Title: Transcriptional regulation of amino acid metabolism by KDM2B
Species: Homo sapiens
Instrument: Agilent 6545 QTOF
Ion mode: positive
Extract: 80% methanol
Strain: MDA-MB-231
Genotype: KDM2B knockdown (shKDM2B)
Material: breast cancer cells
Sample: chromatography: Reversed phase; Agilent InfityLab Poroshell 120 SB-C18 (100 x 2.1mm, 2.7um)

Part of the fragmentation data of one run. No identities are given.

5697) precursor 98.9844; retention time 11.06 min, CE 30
98.9846 100
71.0499 1
83.0862 1
55.0552 1
81.0707 1
70.0657 1

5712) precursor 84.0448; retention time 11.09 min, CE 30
84.0447 100
55.0552 28
56.0503 20
53.0394 2
71.9525 1

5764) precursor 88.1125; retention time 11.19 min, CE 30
70.0657 100
72.9988 8
56.0504 5
60.0818 4

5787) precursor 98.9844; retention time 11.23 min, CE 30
98.9846 100
71.0499 1
83.0862 1
70.0657 1
81.0707 1
69.0342 1

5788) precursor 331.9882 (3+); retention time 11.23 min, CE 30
140.1440 100
715.6744 22
603.5479 17
98.9845 16
371.8512 13
427.9084 10
604.5644 8
299.2769 7
117.0740 7
141.1471 6
716.6950 6
428.4113 6
131.0896 5
281.2666 5
464.4175 4
742.6863 4
135.0833 4
147.0840 4
372.3480 4
95.0169 4
133.0676 4
741.6890 3
84.0813 3
93.0367 3
77.0057 3

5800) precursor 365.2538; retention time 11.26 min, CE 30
320.1956 100
321.1980 9
58.0660 8
140.1441 4
97.0654 3
113.0591 3

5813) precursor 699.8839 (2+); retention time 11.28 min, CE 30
169.1328 100
312.1560 52
197.1272 32
219.1349 22
216.1356 14
159.0910 14
132.1019 11
974.5197 10
183.1497 9
170.1367 9
201.1226 9
1202.6384 8
887.5049 8
130.0650 8
129.1025 7
145.4049 7
177.3908 7
426.2496 7
1349.2202 7
673.1224 7
186.0854 7
116.3955 6
338.3200 6
110.1783 6
106.2137 6
108.4162 5

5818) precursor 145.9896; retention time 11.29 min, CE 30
102.0817 100
71.8051 53
77.2614 32
99.7767 28

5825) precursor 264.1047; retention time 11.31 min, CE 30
175.1117 100
219.1750 66
169.0871 53
229.1939 52
177.1267 46
58.0660 39
57.0709 39
181.0474 38

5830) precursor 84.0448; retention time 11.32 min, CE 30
84.0455 100
55.0553 32
56.0503 20
71.9531 1

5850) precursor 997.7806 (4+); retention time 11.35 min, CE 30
1260.6688 100
416.2136 99
1260.3292 78
1261.0084 74
1261.3483 50
1050.8971 49
1154.6021 46
1116.9257 41
1260.0322 40
1682.9323 40
1051.2526 37
1121.9344 36
1310.6760 35
1051.5759 34
1681.8850 34
309.1538 33
1384.1986 33
1385.2249 33
1083.2585 32
1117.5986 32
1044.8809 32
1045.2333 31
913.5154 31
1116.6072 30
988.5180 29
1121.6138 29
969.7758 29
1187.6298 28
1084.2737 28
1082.9205 28
1434.7775 28
1682.4084 28
1261.6458 27
1577.3190 27
1526.3058 27
1384.7360 27

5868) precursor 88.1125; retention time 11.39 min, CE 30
70.0663 100
72.9990 10
69.0707 6
56.0502 4

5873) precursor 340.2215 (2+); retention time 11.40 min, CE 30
158.1173 100
116.0710 15
113.0603 13
98.0967 11
176.1291 11
125.0966 9
59.0502 7
142.1224 7
159.1217 7
99.0808 5
193.1216 5
57.0346 4
69.0707 4
81.0708 4
72.0818 4
58.0661 3
221.1177 3
85.0653 3
124.1124 3
89.0606 3

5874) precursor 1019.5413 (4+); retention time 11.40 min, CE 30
416.2127 100
955.4978 65
1260.6685 62
1154.6017 59
1116.2557 55
1260.3289 55
1083.5618 53
1116.6112 49
988.8412 48
988.5223 47
1154.2668 47
1293.0339 47
1083.9098 45
1083.2656 45
1293.3427 44
1050.5736 40
955.8238 40
1007.5267 38
530.2532 38
1115.9218 38
1117.2815 36
1084.2341 34
1050.2206 34
955.1669 34
970.0079 31
970.5160 31
1050.8865 30
1116.9274 30
812.9343 30
947.7598 28
1434.2632 28
1261.0082 27
906.4855 27
965.5218 27
1154.9366 26
1433.7467 26

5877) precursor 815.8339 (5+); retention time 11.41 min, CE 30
709.8762 100
837.4468 100
866.4744 95
416.2115 94
813.1817 89
988.5179 85
865.9628 82
812.6981 80
955.1632 75
866.2286 71
1050.8971 71
837.9484 71
1116.2533 61
838.2015 61
955.4993 60
1051.2202 59
788.1733 58
1083.9012 58
1050.2189 57
812.9399 57
788.4252 57
1154.6019 56
1013.5378 55
673.3541 54
1084.2399 54
837.6953 52
813.4457 52
812.4344 51
955.8355 50
1050.5740 50
709.6243 50
821.4255 49
1083.5967 49
1013.2013 48
717.1238 48
913.5154 48

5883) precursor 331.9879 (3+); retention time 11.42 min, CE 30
140.1440 100
715.6731 20
603.5498 16
98.9846 14
427.9164 11
371.8507 11
299.2773 8
141.1467 8
716.6862 8
428.4120 8
117.0735 7
741.6890 6
742.6863 6
77.0064 5
131.0896 5
604.5607 5
372.3480 5
70.1381 5
176.9904 4
281.2666 4
629.5596 4
75.0265 4
95.0169 4
84.0820 3
576.5448 3
313.1097 3
93.0376 3

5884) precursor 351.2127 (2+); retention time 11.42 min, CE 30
544.3122 100
158.1171 99
116.0709 44
545.3143 27
98.0966 25
334.2144 24
351.2138 20
423.2359 13
113.0603 13
72.0818 13
70.8595 8
87.0451 8
123.0804 7
239.0897 6
88.0771 6
57.0709 6
97.0654 5
159.1215 5
335.2193 5
250.7177 5
114.0912 5
317.6085 4
282.6451 4
542.2809 4
67.0552 4
572.3142 4
572.1973 4
175.3515 4
256.9774 4
470.5722 4
565.8251 4
145.1177 4
96.6442 4
251.8890 4
73.1516 4
59.6373 4

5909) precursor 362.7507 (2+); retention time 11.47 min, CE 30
158.1172 100
125.0967 35
113.0603 34
127.0759 29
136.0625 27
71.3863 23
123.0804 22
116.1078 22
99.0808 18
101.0603 18
202.1246 17
59.0502 16
58.0660 16
98.0967 12
107.0859 12
612.7928 12
293.1936 12
196.1056 12
619.2604 12
249.1550 11
153.9020 11
151.2672 11
287.8446 11
234.2520 11
116.9178 10
103.3873 10
167.1069 10
85.0653 10
253.3475 10
62.3976 10
294.1771 10

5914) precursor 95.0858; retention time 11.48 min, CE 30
95.0862 100
67.0552 82
55.0552 20

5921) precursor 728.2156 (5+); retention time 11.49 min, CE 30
358.1242 100
811.9077 64
780.4446 60
295.1267 57
793.2133 51
868.4576 50
1536.0231 50
761.4035 49
1213.2694 47
749.1199 47
318.9548 42
659.7108 40
676.5974 40
271.8163 36

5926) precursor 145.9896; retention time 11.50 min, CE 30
70.2954 100
84.9605 30
73.4863 28
81.8637 28
50.1464 25

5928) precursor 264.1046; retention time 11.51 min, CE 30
177.1267 100
175.1117 91
69.0707 71
58.0660 69
107.0859 58
249.1028 53
57.0709 51
95.0863 48
218.8092 47
94.1142 45
114.0865 45
84.9605 44
172.9797 43
88.0763 43
74.9329 42

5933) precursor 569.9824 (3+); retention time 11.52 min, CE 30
647.3504 100
175.1192 54
342.2013 28
648.3529 28
186.0878 27
705.4122 26
243.1341 25
797.9597 24
437.2156 24
550.2974 23
798.4517 21
760.4283 18
120.0800 18
763.4603 17
669.8877 16
183.1497 15
211.1426 14
460.7654 13
188.1024 13
907.5224 13
1033.6012 13
299.1343 12
171.0751 12
789.9395 12
324.1777 11
761.4436 11
798.9440 11
503.3140 11
630.3243 10
461.2630 10
649.3719 10
225.1253 9
1551.2666 9
273.1174 9
801.4344 9
949.5052 8

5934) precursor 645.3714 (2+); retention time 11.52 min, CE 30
229.1541 100
1033.5814 41
1034.5902 21
948.5173 17
1061.5902 17
114.0554 13
920.5168 12
186.0879 11
1062.5940 11
460.7655 10
230.1579 10
299.1344 10
370.1701 9
801.4344 9
120.0812 9
565.8251 9
188.1024 8
763.4604 8
517.2964 6
171.0772 6
991.5912 5
1035.5897 5
465.7493 5
673.3378 5
1017.5901 5
183.1497 5
949.5052 4
474.7532 4
531.2999 4
773.5021 4
466.2550 4
931.4789 4
509.7801 4
764.4617 3
509.2783 3
475.7654 3

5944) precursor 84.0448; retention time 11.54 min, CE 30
84.0455 100
55.0552 27
56.0503 20
70.9059 3
71.9531 1

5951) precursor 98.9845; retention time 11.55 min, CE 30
98.9846 100
71.0499 1
83.0862 1
55.0552 1
58.0295 1

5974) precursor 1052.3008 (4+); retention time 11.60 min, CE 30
416.2133 100
314.1523 81
1293.3430 57
1292.6815 46
1293.0342 44
1116.6071 39
1154.6019 38
1154.2671 36
1083.5967 35
1050.5417 34
988.5179 33
913.5154 33
1287.3641 33
1260.6687 32
530.2559 31
1731.4294 30
1116.2533 28
1154.9741 27
1259.9897 27
970.2629 26
1260.3291 26
1083.2585 25
1148.9298 23
1420.2498 23
1293.6959 22
966.0059 22
1433.7471 21
1482.7512 20
1122.2552 20
1116.9257 20
1084.2397 20
1260.9659 20
1292.3729 19
1050.2511 19
989.1963 19
1682.8667 19

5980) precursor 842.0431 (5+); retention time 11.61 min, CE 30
314.1532 100
1083.2585 62
988.5180 61
1154.3043 58
416.2140 57
988.8423 51
906.4858 51
1083.5630 51
807.0801 50
1050.8971 50
836.4321 48
812.9399 45
813.1818 43
837.6954 37
1077.5663 36
965.7498 34
327.1653 33
1007.5358 33
1153.9697 32
1116.2533 32
956.1720 31
787.6699 31
1050.5741 31
1154.6021 31
969.5181 31
887.2288 30
970.2629 30
1084.9174 29
1188.6396 29
1116.9257 29
1432.7693 29
709.8754 29
788.4252 29
862.9736 29
1220.3143 28
1051.2203 28

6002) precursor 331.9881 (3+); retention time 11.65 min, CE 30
140.1438 100
715.6729 22
603.5491 21
98.9844 17
427.9161 13
371.8484 12
141.1467 11
117.0735 9
428.4136 8
716.6830 7
299.2777 7
604.5466 6
131.0896 6
741.6890 6
93.0376 5
372.3480 5
176.9904 5
281.2666 4
464.4175 4
742.6863 4
75.0271 4
77.0064 4
84.0813 4
147.0840 3
629.5746 3

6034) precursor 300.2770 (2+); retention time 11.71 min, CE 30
58.0659 100
140.1439 71
460.4098 63
300.2755 35
263.7341 24
486.4250 23
461.4139 19
264.2348 8
348.2846 8
487.4318 7
321.2737 6
141.1471 5
89.0605 5
272.8565 4
254.8457 4
347.2948 4
123.1167 4
57.0709 3
285.0079 3
